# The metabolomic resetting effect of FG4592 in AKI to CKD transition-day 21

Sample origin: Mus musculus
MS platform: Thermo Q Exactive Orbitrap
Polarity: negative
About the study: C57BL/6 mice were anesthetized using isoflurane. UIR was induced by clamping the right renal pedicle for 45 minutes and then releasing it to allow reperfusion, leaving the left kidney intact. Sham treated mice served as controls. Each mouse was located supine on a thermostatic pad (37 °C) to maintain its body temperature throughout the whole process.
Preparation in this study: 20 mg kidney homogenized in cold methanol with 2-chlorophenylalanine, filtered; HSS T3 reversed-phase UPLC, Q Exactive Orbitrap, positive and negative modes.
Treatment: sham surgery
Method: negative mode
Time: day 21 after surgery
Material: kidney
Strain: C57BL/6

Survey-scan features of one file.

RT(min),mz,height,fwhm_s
0.51,255.233,5.0e5,4
0.51,112.050,4.1e5,4
0.51,126.018,2.3e5,4
0.51,241.083,1.9e5,7
0.51,327.218,1.4e5,10
0.51,287.089,1.4e5,10
0.51,171.102,1.3e5,5
0.51,150.040,1.1e5,4
0.51,138.055,1.0e5,23
0.51,157.086,1.0e5,7
0.51,221.082,1.0e5,12
0.51,287.166,8.5e4,4
0.51,141.018,8.3e4,42
0.51,233.155,8.2e4,5
0.51,277.145,7.6e4,5
0.51,293.213,7.0e4,4
0.51,143.070,6.9e4,11
0.51,185.081,6.3e4,20
0.51,169.086,6.1e4,4
0.51,311.224,5.8e4,5
0.51,329.234,4.8e4,7
0.51,154.013,4.5e4,5
0.51,199.097,4.5e4,5
0.51,185.092,4.4e4,9
0.51,213.113,4.3e4,5
0.51,309.208,4.2e4,9
0.51,225.113,4.2e4,42
0.51,180.029,4.2e4,4
0.51,152.001,4.2e4,14
0.55,135.044,4.7e5,7
0.55,151.025,3.0e5,21
0.55,122.023,2.2e5,4
0.55,144.044,1.9e5,19
0.55,151.039,1.9e5,21
0.55,146.024,1.7e5,9
0.55,163.060,1.6e5,32
0.55,297.119,1.4e5,11
0.55,102.026,1.3e5,11
0.55,115.039,1.3e5,46
0.55,125.023,1.2e5,24
